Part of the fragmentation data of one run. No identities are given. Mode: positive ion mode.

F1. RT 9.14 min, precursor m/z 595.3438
Very strong (>50%): m/z 595.3442
Medium (5-20%): m/z 539.2845, 247.2396, 465.2042
Weak (<5%): m/z 265.2505, 540.2838, 311.2885, 135.1120, 121.0980, 257.0276, 95.0817, 593.3222, 483.2144, 258.0305

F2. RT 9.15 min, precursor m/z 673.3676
Very strong (>50%): m/z 673.3659, 407.2019
Strong (20-50%): m/z 279.1180
Medium (5-20%): m/z 251.1253, 408.2069, 617.3042, 671.4713, 149.0576, 599.2816, 487.1647, 409.2039, 435.1984, 361.1299
Weak (<5%): m/z 379.1346

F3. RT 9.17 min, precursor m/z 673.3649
Very strong (>50%): m/z 673.3660
Strong (20-50%): m/z 407.2000
Medium (5-20%): m/z 279.1191, 408.2027, 617.3010, 305.0611, 323.0725, 251.1230, 277.0685, 487.1708, 353.1945, 499.2426
Weak (<5%): m/z 379.1362, 149.0611

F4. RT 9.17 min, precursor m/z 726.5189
Very strong (>50%): m/z 233.1729, 157.1183, 117.0869, 175.1320, 291.2128
Strong (20-50%): m/z 723.3832, 365.1343, 349.2561, 186.1220, 389.2502, 244.1605, 621.4189, 723.4980, 350.2551

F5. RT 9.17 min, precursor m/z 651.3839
Very strong (>50%): m/z 337.1020, 278.9878
Strong (20-50%): m/z 338.1055
Medium (5-20%): m/z 207.0022, 335.0515, 279.9936, 296.9975, 232.9817, 353.0612, 409.1206, 337.2661, 250.9965
Weak (<5%): m/z 465.1867, 649.3455

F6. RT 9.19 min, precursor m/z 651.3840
Very strong (>50%): m/z 337.1016
Strong (20-50%): m/z 278.9866
Medium (5-20%): m/z 338.1066, 206.9997, 250.9905, 335.0536, 232.9824, 296.9972
Weak (<5%): m/z 339.1167, 337.2681, 409.1226, 353.0599, 263.0659, 211.0904

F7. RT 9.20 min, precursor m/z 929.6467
Very strong (>50%): m/z 337.1013
Strong (20-50%): m/z 615.5306, 365.1342, 616.5344
Medium (5-20%): m/z 338.1076, 571.3964, 617.5360, 339.1076
Weak (<5%): m/z 589.5151, 366.1362, 589.4323, 926.6597, 927.6465, 309.2845

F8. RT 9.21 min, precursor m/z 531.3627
Very strong (>50%): m/z 531.3616
Medium (5-20%): m/z 337.2683, 251.1266, 251.0629, 195.0937, 393.1897, 147.1128, 176.1687, 185.1373, 253.0668, 196.0614, 235.0554, 273.1185, 163.0343

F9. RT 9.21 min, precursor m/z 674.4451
Very strong (>50%): m/z 323.0733, 305.0631
Strong (20-50%): m/z 379.1364, 333.1307, 407.2013, 435.1982, 277.0706, 279.1200
Medium (5-20%): m/z 306.0612, 278.0684, 251.1246, 351.1395, 380.1375, 295.0782

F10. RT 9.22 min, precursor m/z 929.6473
Very strong (>50%): m/z 337.1020, 615.5300
Strong (20-50%): m/z 365.1334, 616.5313
Medium (5-20%): m/z 338.1039, 589.5167, 571.3925, 381.2950, 366.1339, 590.5319
Weak (<5%): m/z 382.2942, 339.1068, 617.5383, 149.0566

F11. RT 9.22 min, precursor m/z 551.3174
Very strong (>50%): m/z 449.2485, 477.2422
Strong (20-50%): m/z 549.3721
Medium (5-20%): m/z 551.3233, 478.2457, 451.2633, 193.1184, 337.0993, 549.4391, 450.2542, 275.0557, 548.3718, 257.0513, 549.4869

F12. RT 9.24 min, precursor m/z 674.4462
Very strong (>50%): m/z 305.0631, 323.0735, 379.1377
Strong (20-50%): m/z 435.1959, 407.2033, 337.1000, 671.4811, 249.0733, 333.1317, 306.0645, 277.0659, 672.4839, 380.1386
Medium (5-20%): m/z 279.1189

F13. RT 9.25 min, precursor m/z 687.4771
Very strong (>50%): m/z 687.4812, 197.0047, 215.0157, 497.2721, 479.2605
Strong (20-50%): m/z 685.5033
Medium (5-20%): m/z 233.0280, 480.2620, 349.2703, 685.4731, 600.3827, 423.1912, 337.1023, 498.2715

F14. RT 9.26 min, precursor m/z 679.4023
Very strong (>50%): m/z 679.4012, 337.1018, 365.1317
Medium (5-20%): m/z 366.1385, 338.1089, 623.3381, 677.3830, 363.2817, 265.2516
Weak (<5%): m/z 677.4714, 339.1072, 87.0389, 624.3297, 625.3441

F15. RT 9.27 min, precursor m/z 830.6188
Very strong (>50%): m/z 311.2907
Strong (20-50%): m/z 830.6277, 312.2950, 184.0689
Medium (5-20%): m/z 133.0817, 309.2745, 177.1124, 355.3162, 121.0594, 813.5916, 828.6643, 291.2314, 135.0764, 149.0938

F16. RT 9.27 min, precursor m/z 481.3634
Very strong (>50%): m/z 481.3611
Strong (20-50%): m/z 479.3450
Medium (5-20%): m/z 478.3440, 157.0989, 121.0969, 151.0705, 153.0899, 150.1303, 219.1333, 133.0992, 335.2880, 202.1331, 177.1058, 137.0925

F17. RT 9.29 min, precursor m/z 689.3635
Very strong (>50%): m/z 689.3619
Strong (20-50%): m/z 687.4843, 497.2706, 479.2592
Medium (5-20%): m/z 545.3040, 335.2227, 498.2719, 395.2040, 169.0077, 423.1947, 309.1041, 187.0250, 311.3047, 633.3013

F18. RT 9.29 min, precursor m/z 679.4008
Very strong (>50%): m/z 365.1339, 679.4028, 337.1020
Strong (20-50%): m/z 366.1393, 338.1066
Medium (5-20%): m/z 339.1078, 677.3775, 243.0938, 337.2717, 624.3519, 165.0868
Weak (<5%): m/z 135.0885, 109.0967, 677.4425

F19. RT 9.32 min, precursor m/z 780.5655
Very strong (>50%): m/z 780.5568
Strong (20-50%): m/z 337.1009, 233.1722, 778.4049, 175.1300, 184.0681, 365.1364, 777.4091, 117.0880, 777.5371
Medium (5-20%): m/z 447.2936, 777.5930, 778.5463, 464.2439

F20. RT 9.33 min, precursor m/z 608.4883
Very strong (>50%): m/z 355.2611
Medium (5-20%): m/z 356.2654, 247.2396, 265.2514, 311.2920, 135.1131, 121.0968
Weak (<5%): m/z 149.1293, 245.1515, 337.2508, 109.0964, 165.0877, 213.1611, 177.1647

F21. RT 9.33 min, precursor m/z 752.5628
Very strong (>50%): m/z 117.0871, 233.1720, 175.1289, 409.3284
Strong (20-50%): m/z 186.1200, 291.2134, 749.5233, 407.3027, 244.1631, 447.2928, 752.5709, 99.0770, 563.3777, 159.1333

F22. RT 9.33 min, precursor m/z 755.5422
Very strong (>50%): m/z 175.1291, 117.0857, 157.1190, 233.1712, 563.3776
Strong (20-50%): m/z 365.1325, 291.2149, 215.1420, 755.5526, 722.5604, 560.5034, 389.2479, 447.2916, 186.1209

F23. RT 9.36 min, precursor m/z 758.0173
Very strong (>50%): m/z 758.0202
Strong (20-50%): m/z 755.5363, 447.2942, 175.1297, 563.3727, 215.1406, 117.0870, 560.5059, 233.1730, 505.3304, 186.1213
Medium (5-20%): m/z 722.5529, 273.1834, 244.1590

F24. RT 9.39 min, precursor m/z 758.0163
Very strong (>50%): m/z 758.0165
Strong (20-50%): m/z 186.1210, 215.1428, 233.1725, 184.0683, 389.2497, 679.4590, 755.5562
Medium (5-20%): m/z 505.3318, 175.1283, 563.3785, 447.2889, 622.4251, 621.4222

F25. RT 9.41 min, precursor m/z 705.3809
Very strong (>50%): m/z 705.3825, 703.4941
Strong (20-50%): m/z 365.1354, 702.4441
Medium (5-20%): m/z 184.0713, 476.2331, 447.1961, 351.0654, 369.0752, 257.0263, 323.0744, 702.9400, 651.3419, 649.3091

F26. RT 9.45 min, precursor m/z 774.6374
Very strong (>50%): m/z 184.0705, 774.6295
Medium (5-20%): m/z 185.0753, 117.0848, 337.1055, 115.0696, 195.1423, 365.1296, 681.3433, 459.3229, 772.5655, 721.5733, 397.3810, 495.1522

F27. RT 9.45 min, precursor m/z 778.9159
Very strong (>50%): m/z 184.0699
Strong (20-50%): m/z 175.1279, 337.0983, 777.3959, 233.1780, 775.6414, 775.5324
Medium (5-20%): m/z 157.1169, 776.6442, 759.5300, 99.0750, 234.1727, 464.2997, 776.5403

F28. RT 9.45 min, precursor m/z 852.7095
Very strong (>50%): m/z 283.2581, 184.0708
Strong (20-50%): m/z 537.3110, 852.7128, 615.5256
Medium (5-20%): m/z 132.1011, 849.6275, 149.0536, 284.2667, 261.1068, 184.2074, 199.1604, 273.1750, 538.3110

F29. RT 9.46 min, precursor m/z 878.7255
Very strong (>50%): m/z 309.2764
Strong (20-50%): m/z 878.7234, 184.0704, 337.1032, 442.3694, 365.1313, 185.0726
Medium (5-20%): m/z 441.3714, 310.2794, 117.0862, 876.5895, 317.1951, 713.5374, 611.7442

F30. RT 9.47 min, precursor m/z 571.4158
Very strong (>50%): m/z 571.4168
Weak (<5%): m/z 569.4377, 313.2914, 337.1081, 312.2939, 266.2539, 287.1509, 261.1130, 248.2449, 568.4465, 97.0619, 148.1221, 265.1258, 121.0927

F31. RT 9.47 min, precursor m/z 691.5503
Very strong (>50%): m/z 355.2608
Strong (20-50%): m/z 356.2658
Medium (5-20%): m/z 689.4907, 245.1514, 283.2660, 409.2529, 337.0981
Weak (<5%): m/z 247.1686, 309.2709, 510.4846, 688.4748, 357.2677, 215.1751, 145.0936

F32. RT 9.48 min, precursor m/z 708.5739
Very strong (>50%): m/z 355.2620
Strong (20-50%): m/z 365.1331, 356.2650
Medium (5-20%): m/z 706.3767, 705.3838, 133.0902, 366.1402, 161.1255, 706.6116
Weak (<5%): m/z 131.0808, 705.5372, 140.0649, 362.1676, 245.1484

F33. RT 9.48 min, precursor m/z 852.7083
Very strong (>50%): m/z 283.2602
Strong (20-50%): m/z 284.2616, 852.7092
Medium (5-20%): m/z 183.2085, 184.0710, 849.6246, 850.6633, 337.0942, 274.1943, 261.1075, 507.3778, 615.5342, 537.3102, 380.3600

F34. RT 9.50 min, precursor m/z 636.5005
Very strong (>50%): m/z 337.3082
Strong (20-50%): m/z 338.3105
Medium (5-20%): m/z 325.1926, 355.2657
Weak (<5%): m/z 133.0893, 262.2490, 351.2286, 197.1150, 121.0956, 337.0880, 102.1182, 213.1573, 118.0810, 213.1815

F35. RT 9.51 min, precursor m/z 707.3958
Very strong (>50%): m/z 707.3953
Medium (5-20%): m/z 651.3308, 365.1349
Weak (<5%): m/z 652.3381, 577.2594, 355.2595, 315.0236, 313.0211, 505.2774, 295.0060, 595.2725, 297.0183, 578.2577, 184.0690

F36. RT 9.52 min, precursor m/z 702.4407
Very strong (>50%): m/z 295.0071, 313.0167
Strong (20-50%): m/z 369.0791
Medium (5-20%): m/z 223.0186, 249.0004, 267.0122, 296.0106, 425.1439, 314.0164, 276.9979, 481.2030, 370.0795
Weak (<5%): m/z 426.1458, 184.0707

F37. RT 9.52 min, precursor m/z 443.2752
Very strong (>50%): m/z 443.2751
Strong (20-50%): m/z 441.3710
Medium (5-20%): m/z 135.1113, 149.0940, 389.1747, 149.1326, 163.1440, 199.1282, 165.1216, 346.2800, 345.2776, 148.1126, 269.2159, 121.0623

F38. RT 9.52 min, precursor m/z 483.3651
Very strong (>50%): m/z 483.3640
Medium (5-20%): m/z 481.3639
Weak (<5%): m/z 175.1477, 369.3821, 101.0563, 241.1123, 139.1468, 195.0575, 153.0866, 82.9355, 393.3146, 298.1485, 392.3188, 466.4229

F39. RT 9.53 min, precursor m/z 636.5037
Very strong (>50%): m/z 337.3067
Strong (20-50%): m/z 309.2776, 338.3118
Medium (5-20%): m/z 329.2419, 634.4692, 131.0782, 633.4737, 123.1099, 355.3107, 183.2161, 339.2847, 524.3714, 353.2330, 247.2371

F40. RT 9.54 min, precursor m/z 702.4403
Very strong (>50%): m/z 295.0063
Strong (20-50%): m/z 313.0175, 369.0787
Medium (5-20%): m/z 267.0103, 425.1444, 296.0091, 248.9999, 223.0196, 351.0639, 310.9944, 257.0267, 251.0155, 702.4474, 445.1655

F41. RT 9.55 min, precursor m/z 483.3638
Very strong (>50%): m/z 483.3671
Medium (5-20%): m/z 481.3691, 153.1236
Weak (<5%): m/z 96.0769, 427.3435, 157.0977, 279.1913, 133.0968, 443.3396, 123.0760, 98.9822, 133.0654, 141.0637, 169.0483

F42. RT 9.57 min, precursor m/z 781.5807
Very strong (>50%): m/z 175.1292, 184.0714, 233.1699, 291.2146
Strong (20-50%): m/z 117.0864, 186.1209, 244.1652, 159.1310, 779.4351, 215.1564, 447.3014, 215.1432, 365.1354, 349.2569

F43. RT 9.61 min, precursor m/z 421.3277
Very strong (>50%): m/z 421.3263
Strong (20-50%): m/z 180.9865, 152.9924
Medium (5-20%): m/z 162.9742, 189.1581, 134.9814, 133.0967, 137.1254, 106.9842, 105.0637, 308.1364, 217.2126, 211.1434, 119.0775

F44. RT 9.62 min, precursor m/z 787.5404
Very strong (>50%): m/z 787.5399, 184.0714
Strong (20-50%): m/z 117.0876, 563.3715, 175.1307, 447.2880, 186.1187, 785.5475, 389.2505, 233.1717, 505.3327, 157.1196, 784.5625, 784.0519

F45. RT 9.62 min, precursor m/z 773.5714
Very strong (>50%): m/z 184.0699, 175.1300
Strong (20-50%): m/z 117.0872, 157.1211, 233.1739, 291.2133, 770.6010, 337.1006
Medium (5-20%): m/z 770.5563, 674.4985, 479.3431, 771.5984, 159.1316, 425.3083

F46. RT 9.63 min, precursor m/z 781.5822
Very strong (>50%): m/z 233.1719, 175.1307
Strong (20-50%): m/z 117.0875, 291.2132, 779.4550, 157.1187, 349.2559, 465.3392, 115.0716, 563.3766, 186.1186, 781.5837, 389.2520, 407.2980

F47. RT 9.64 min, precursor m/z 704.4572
Very strong (>50%): m/z 315.0327, 297.0220
Strong (20-50%): m/z 371.0954
Medium (5-20%): m/z 313.0176, 295.0060, 427.1552, 298.0267, 316.0373, 225.0364, 651.3380, 248.9993, 251.0163, 267.0101, 323.0764

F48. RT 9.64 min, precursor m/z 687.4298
Very strong (>50%): m/z 297.0229, 315.0345
Medium (5-20%): m/z 251.0163, 225.0347, 301.0174, 298.0264, 371.0936, 316.0335, 223.0238, 267.0132, 269.0307, 211.0207, 685.4994, 295.0057

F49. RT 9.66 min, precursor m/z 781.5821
Very strong (>50%): m/z 175.1292, 233.1707, 117.0869, 779.4510, 291.2148, 157.1189
Strong (20-50%): m/z 393.2957, 186.1213, 781.5770, 465.3418, 447.2900, 337.1007, 215.1438, 621.4157

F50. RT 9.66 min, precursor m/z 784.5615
Very strong (>50%): m/z 175.1290, 233.1721, 117.0869, 186.1210, 291.2132, 157.1180
Strong (20-50%): m/z 273.1846, 784.5671, 215.1418, 505.3383, 244.1642, 115.0700, 447.2948, 393.2979

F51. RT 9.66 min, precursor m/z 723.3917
Very strong (>50%): m/z 723.3906
Medium (5-20%): m/z 667.3292, 721.4123, 668.3258
Weak (<5%): m/z 337.1019, 611.2613, 283.2569, 612.2738, 721.5073, 333.0338, 622.3228, 621.3264, 669.3488, 555.2029

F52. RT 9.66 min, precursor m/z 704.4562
Very strong (>50%): m/z 297.0209, 315.0329, 337.1015
Strong (20-50%): m/z 371.0944, 427.1580
Medium (5-20%): m/z 313.0182, 393.2932, 295.0060, 651.3321, 316.0353, 298.0221, 338.1061, 248.9987, 577.2573

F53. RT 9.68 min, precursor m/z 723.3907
Very strong (>50%): m/z 723.3920
Medium (5-20%): m/z 721.4139, 667.3296, 337.1045, 283.2615, 668.3335
Weak (<5%): m/z 621.3333, 333.0318, 611.2640, 309.2753, 721.5211, 389.0928, 720.3909, 521.2607

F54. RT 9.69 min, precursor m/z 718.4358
Very strong (>50%): m/z 423.2014, 283.2610, 367.1393, 367.0639, 239.0899, 311.0011, 323.1471, 497.2726, 424.2005, 393.2964, 525.2658, 395.1334
Strong (20-50%): m/z 716.4819, 236.9956

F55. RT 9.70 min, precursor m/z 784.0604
Very strong (>50%): m/z 393.2958
Strong (20-50%): m/z 175.1290, 394.2979, 780.4605, 413.2649, 115.0734, 117.0870, 233.1725, 781.4583, 505.3423
Medium (5-20%): m/z 244.1655, 273.1880, 291.2162, 414.2705

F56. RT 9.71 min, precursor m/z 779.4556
Very strong (>50%): m/z 779.4540
Medium (5-20%): m/z 184.0704, 393.2992, 175.1307, 157.1194, 115.0695, 413.2661, 233.1742
Weak (<5%): m/z 337.1010, 117.0874, 705.3700, 777.4219, 389.2435, 679.4640

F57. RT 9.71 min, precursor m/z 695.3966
Very strong (>50%): m/z 695.4034
Strong (20-50%): m/z 693.5237
Medium (5-20%): m/z 593.3206, 521.2737, 693.5950, 185.1310, 393.2966, 321.2313, 521.4307, 211.1654, 281.2511, 561.3817, 692.5513, 303.1814

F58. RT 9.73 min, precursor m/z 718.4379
Very strong (>50%): m/z 423.1998
Strong (20-50%): m/z 497.2715, 323.1472, 283.2584, 239.0897, 367.1338
Medium (5-20%): m/z 424.2020, 236.9988, 397.2211, 295.1569, 525.2700, 293.0660, 395.1293, 395.2024

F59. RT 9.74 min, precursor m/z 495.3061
Very strong (>50%): m/z 495.3034
Medium (5-20%): m/z 331.2271, 399.2889, 133.1001, 493.3886, 297.2239, 84.0861, 355.2562, 114.0804, 95.0815, 119.0448, 109.0959, 439.3172, 161.1291

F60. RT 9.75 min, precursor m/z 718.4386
Very strong (>50%): m/z 283.2608
Strong (20-50%): m/z 423.1956, 424.2040, 715.5195, 679.4647, 367.1454
Medium (5-20%): m/z 267.0905, 505.3273, 497.2648, 323.1445, 311.0675, 284.2604, 117.0844, 239.0940

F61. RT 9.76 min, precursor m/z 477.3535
Very strong (>50%): m/z 477.3516
Medium (5-20%): m/z 271.2466, 197.1522, 93.0656, 213.1589, 299.2960
Weak (<5%): m/z 163.1478, 151.0144, 291.1434, 332.2499, 475.2990, 147.1160, 185.1225, 229.1451

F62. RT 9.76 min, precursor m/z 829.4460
Very strong (>50%): m/z 829.4460
Medium (5-20%): m/z 184.0678, 407.2074, 515.3751, 827.5899, 826.5976, 827.4995, 315.0860, 413.2711, 309.2635, 393.2958
Weak (<5%): m/z 408.2100, 483.3937, 139.1067

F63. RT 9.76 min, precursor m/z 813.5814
Very strong (>50%): m/z 117.0870, 175.1293, 184.0713, 291.2162, 811.5513, 233.1737, 157.1176, 447.2914
Strong (20-50%): m/z 811.1128, 389.2514, 215.1438, 495.3040, 523.3805, 505.3321

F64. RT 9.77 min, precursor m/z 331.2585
Very strong (>50%): m/z 149.0550, 105.0300
Medium (5-20%): m/z 106.0286, 150.0550, 106.0744, 107.0327
Weak (<5%): m/z 77.0275

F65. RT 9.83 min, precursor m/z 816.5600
Very strong (>50%): m/z 816.5589, 186.1200, 175.1305
Strong (20-50%): m/z 813.6339, 447.2921, 813.0769, 814.6345, 679.4614, 157.1196, 389.2545, 814.0833, 233.1701, 273.1830, 206.1365

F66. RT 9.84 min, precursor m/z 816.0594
Very strong (>50%): m/z 816.0612
Strong (20-50%): m/z 186.1215, 813.5859, 813.6209, 244.1661, 813.0784, 447.2918, 563.3769, 215.1405, 814.0859
Medium (5-20%): m/z 175.1293, 233.1720, 505.3316, 389.2506

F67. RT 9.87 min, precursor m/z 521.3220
Very strong (>50%): m/z 521.3241
Medium (5-20%): m/z 519.3962, 119.0864, 97.0963, 195.0951, 159.1156, 150.0555, 90.0365, 105.0260
Weak (<5%): m/z 215.1711, 453.2476, 255.0715, 275.2562, 155.0083

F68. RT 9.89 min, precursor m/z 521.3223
Very strong (>50%): m/z 521.3199
Medium (5-20%): m/z 519.4116
Weak (<5%): m/z 519.3332, 505.4394, 263.1514, 224.1010, 105.0545, 399.2788, 109.0623, 185.1421, 400.2776, 433.3197, 517.3631, 146.0300

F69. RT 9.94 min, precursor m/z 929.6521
Very strong (>50%): m/z 337.1033, 615.5343
Strong (20-50%): m/z 365.1355, 616.5314
Medium (5-20%): m/z 589.5073, 927.7026, 366.1396, 338.1076, 929.6526, 617.5309, 709.3415, 467.0706
Weak (<5%): m/z 339.1060, 590.5170

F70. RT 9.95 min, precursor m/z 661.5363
Very strong (>50%): m/z 661.5377
Strong (20-50%): m/z 379.2832
Medium (5-20%): m/z 659.4861, 658.4845, 125.0967, 380.2786, 267.1183, 183.1327, 287.0706, 311.2882, 319.1926, 109.0625, 283.2651, 155.0001

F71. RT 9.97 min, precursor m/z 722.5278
Very strong (>50%): m/z 337.1032
Strong (20-50%): m/z 407.3115, 338.1065, 283.2591
Medium (5-20%): m/z 720.6332, 408.3159, 99.0756, 175.1326, 284.2633, 389.2480, 233.1705, 447.2938, 679.4506, 722.5278

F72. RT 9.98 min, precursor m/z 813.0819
Very strong (>50%): m/z 809.6855, 283.2639, 175.1302, 810.6926, 215.1402, 157.1187
Strong (20-50%): m/z 810.5815, 813.0716, 233.1690, 302.2019, 291.2132, 447.2943, 244.1648, 389.2475

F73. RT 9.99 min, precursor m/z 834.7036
Very strong (>50%): m/z 309.2763
Strong (20-50%): m/z 834.6998
Medium (5-20%): m/z 310.2788, 117.0874, 184.0699, 495.3326, 781.4096, 161.1127, 397.0584, 133.0855, 311.2834, 277.2106, 640.3538, 183.2132

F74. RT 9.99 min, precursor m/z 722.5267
Very strong (>50%): m/z 337.1034, 283.2626
Strong (20-50%): m/z 175.1304, 233.1735, 720.6400, 407.3064, 719.5060, 338.1075, 157.1186
Medium (5-20%): m/z 117.0860, 679.4703, 505.3226, 115.0696, 621.4197

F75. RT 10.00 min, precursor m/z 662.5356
Very strong (>50%): m/z 355.2612
Strong (20-50%): m/z 356.2643, 662.5385, 379.2786
Medium (5-20%): m/z 373.2737, 337.2549, 491.3600, 319.2378, 259.1662, 374.2715, 269.2434
Weak (<5%): m/z 121.0985, 181.1190, 403.2414

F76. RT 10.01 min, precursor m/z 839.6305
Very strong (>50%): m/z 837.4606, 175.1287
Strong (20-50%): m/z 233.1698, 157.1174, 117.0865, 505.3306
Medium (5-20%): m/z 115.0727, 447.2944, 563.3800, 621.4285, 215.1605, 291.2175, 837.5654, 389.2481

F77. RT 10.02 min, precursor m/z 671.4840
Very strong (>50%): m/z 671.4849
Strong (20-50%): m/z 335.2185
Medium (5-20%): m/z 669.4835, 391.2440, 668.4935, 309.2763
Weak (<5%): m/z 371.2466, 291.1851, 366.1335, 493.3863, 337.2436, 175.1563, 338.2805, 615.5262

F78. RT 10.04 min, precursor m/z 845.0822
Very strong (>50%): m/z 845.0830, 842.5988
Strong (20-50%): m/z 175.1291, 843.1046, 563.3733, 842.0963, 215.1453
Medium (5-20%): m/z 233.1718, 841.5963, 505.3325, 737.5053, 273.1826, 679.4572, 331.2258

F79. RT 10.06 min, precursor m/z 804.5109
Very strong (>50%): m/z 283.2612
Strong (20-50%): m/z 359.0221, 341.0108, 365.1318, 465.3706, 219.1721, 527.2101, 800.5390
Medium (5-20%): m/z 415.0832, 801.5708, 184.0729, 801.0353, 355.0263, 269.0266

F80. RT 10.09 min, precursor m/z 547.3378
Very strong (>50%): m/z 547.3360
Medium (5-20%): m/z 545.4124, 337.1039, 265.2557, 331.2219, 119.0859, 165.0918, 243.0941, 425.2987, 81.0677, 230.1486
Weak (<5%): m/z 133.0821, 98.9800, 165.1245

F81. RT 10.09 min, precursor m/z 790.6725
Very strong (>50%): m/z 309.2759
Medium (5-20%): m/z 310.2782, 790.6653, 311.2886, 243.2057, 183.2054
Weak (<5%): m/z 184.0681, 788.5547, 337.1074, 472.3078, 365.1306, 447.2881, 163.0693, 145.0606

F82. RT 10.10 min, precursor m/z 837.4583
Very strong (>50%): m/z 837.4576
Strong (20-50%): m/z 309.2750, 175.1293, 117.0866, 233.1713
Medium (5-20%): m/z 835.4766, 291.2139, 310.2807, 425.3068, 115.0700, 215.1601, 349.2574, 99.0753, 834.6891

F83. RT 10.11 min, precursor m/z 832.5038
Very strong (>50%): m/z 309.2769, 537.2693
Strong (20-50%): m/z 639.3327
Medium (5-20%): m/z 538.2691, 310.2823, 481.2070, 640.3452, 175.1311, 115.0713, 367.0279, 435.1976, 829.6344, 425.1371, 377.0815

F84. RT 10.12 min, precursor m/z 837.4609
Very strong (>50%): m/z 837.4604, 309.2767
Strong (20-50%): m/z 233.1730, 175.1308, 117.0877, 835.4824, 115.0711
Medium (5-20%): m/z 497.3224, 310.2803, 291.2152, 834.7057, 365.1324, 679.4604, 215.1614

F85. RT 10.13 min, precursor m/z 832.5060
Very strong (>50%): m/z 309.2762
Strong (20-50%): m/z 537.2667
Medium (5-20%): m/z 639.3380, 310.2816, 175.1307, 829.6393, 233.1719, 115.0712, 538.2751, 389.2459, 435.2003, 481.2031, 117.0849, 291.2153

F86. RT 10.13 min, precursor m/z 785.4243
Very strong (>50%): m/z 471.3069, 337.1007
Strong (20-50%): m/z 472.3099, 213.1812, 365.1292, 783.5964, 227.1972
Medium (5-20%): m/z 338.1156, 184.0697, 309.2794, 782.5698, 588.5319, 185.0696, 445.2231

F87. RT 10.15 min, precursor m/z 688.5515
Very strong (>50%): m/z 355.2609
Strong (20-50%): m/z 356.2654
Medium (5-20%): m/z 373.2716, 337.2487, 245.1494
Weak (<5%): m/z 213.1618, 319.2334, 259.1678, 374.2771, 247.1680, 159.1147, 353.2463, 261.1770, 255.2051

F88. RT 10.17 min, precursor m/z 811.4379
Very strong (>50%): m/z 497.3224, 283.2614
Strong (20-50%): m/z 337.1027, 498.3233
Medium (5-20%): m/z 284.2622, 338.1050, 365.1333, 499.3310, 808.6831, 177.1158
Weak (<5%): m/z 184.0709, 809.7040, 809.6055, 183.2054

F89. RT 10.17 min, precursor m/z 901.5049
Very strong (>50%): m/z 901.5050
Strong (20-50%): m/z 337.1014
Medium (5-20%): m/z 589.5147, 897.6619, 899.6603
Weak (<5%): m/z 899.4949, 898.6239, 307.2626, 497.3168, 590.5182, 635.3390, 898.7397, 899.5591, 175.1312

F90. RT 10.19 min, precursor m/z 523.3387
Very strong (>50%): m/z 523.3376
Medium (5-20%): m/z 477.3488
Weak (<5%): m/z 265.1727, 521.4072, 521.3385, 323.2970, 109.0971, 237.1526, 199.1332, 321.2389, 103.0720, 520.6257, 207.1756, 285.2802

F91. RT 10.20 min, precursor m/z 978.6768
Very strong (>50%): m/z 978.6748
Medium (5-20%): m/z 228.1981, 227.1997, 975.6296, 975.6976
Weak (<5%): m/z 365.1576, 973.7030, 115.1062, 497.3320, 974.7280, 359.2896, 283.0512, 369.2220, 976.7286

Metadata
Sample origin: Homo sapiens
MS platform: maXis
Study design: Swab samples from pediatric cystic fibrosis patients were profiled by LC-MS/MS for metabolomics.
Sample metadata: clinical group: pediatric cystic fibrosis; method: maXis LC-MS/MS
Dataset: Pediatric CF samples
